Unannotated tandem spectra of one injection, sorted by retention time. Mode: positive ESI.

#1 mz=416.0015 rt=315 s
120.044(0.02)
258.987(0.02)
259.998(0.17)
261.993(0.02)
295.972(0.02)
296.963(0.32)
388.007(0.01)
416.001(1.00)

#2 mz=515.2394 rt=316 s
175.086(1.00)
187.086(0.14)
190.032(0.94)
221.074(0.16)

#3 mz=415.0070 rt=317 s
120.044(0.01)
250.005(0.02)
251.015(0.02)
258.001(0.03)
259.005(0.06)
259.997(0.03)
261.001(0.06)
263.014(0.01)
275.013(0.02)
276.021(0.02)
289.029(0.04)
294.966(0.10)
295.970(0.22)
415.007(1.00)

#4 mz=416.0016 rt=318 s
120.045(0.02)
258.988(0.02)
259.998(0.18)
261.993(0.02)
295.968(0.01)
296.963(0.31)
416.002(1.00)

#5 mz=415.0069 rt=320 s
120.044(0.01)
258.000(0.03)
259.004(0.05)
259.998(0.03)
261.001(0.05)
294.966(0.11)
295.970(0.21)
387.012(0.01)
415.007(1.00)

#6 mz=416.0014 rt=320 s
120.044(0.02)
258.991(0.01)
259.998(0.15)
261.993(0.03)
295.971(0.02)
296.963(0.34)
416.001(1.00)

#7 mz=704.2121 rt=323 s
91.057(1.00)
152.021(0.07)
167.056(0.13)
225.043(0.16)
268.978(0.09)
285.009(0.26)
287.006(0.13)
299.062(0.29)
300.062(0.14)
304.016(0.09)
336.319(0.08)
359.027(0.09)
548.694(0.08)
559.015(0.12)

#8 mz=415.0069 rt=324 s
250.005(0.01)
258.000(0.03)
259.004(0.06)
259.997(0.03)
261.001(0.06)
263.013(0.01)
276.020(0.02)
289.029(0.01)
294.966(0.11)
295.969(0.21)
347.108(0.01)
387.012(0.01)
415.007(1.00)

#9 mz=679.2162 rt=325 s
414.004(0.57)
415.006(0.69)
427.008(0.17)
428.015(0.12)
440.020(0.25)
441.023(0.33)
525.114(0.25)
543.133(0.11)
623.232(0.15)
625.229(0.17)
641.241(0.28)
643.244(0.32)
661.199(0.11)
679.217(1.00)

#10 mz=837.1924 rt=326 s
166.088(0.05)
325.972(0.09)
402.464(0.05)
445.011(0.07)
446.008(0.08)
480.983(0.05)
481.976(0.28)
563.038(0.19)
565.047(0.22)
567.050(0.11)
601.014(1.00)
602.020(0.22)
648.047(0.06)

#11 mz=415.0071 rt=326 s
120.045(0.01)
258.001(0.03)
259.005(0.06)
259.998(0.04)
261.001(0.06)
294.967(0.11)
295.970(0.21)
387.011(0.01)
415.007(1.00)

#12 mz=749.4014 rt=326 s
175.087(1.00)
177.091(0.10)
179.107(0.06)
183.047(0.70)
187.086(0.12)
190.032(0.84)
191.107(0.07)
221.075(0.18)
260.176(0.09)
261.184(0.23)
263.200(0.17)
265.162(0.06)
267.141(0.16)
293.156(0.12)

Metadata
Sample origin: Pseudomonas
Mass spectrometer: Q Exactive
Sample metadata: method: collision energy 40; fraction: 21
Dataset: Fractions Pseudomonas
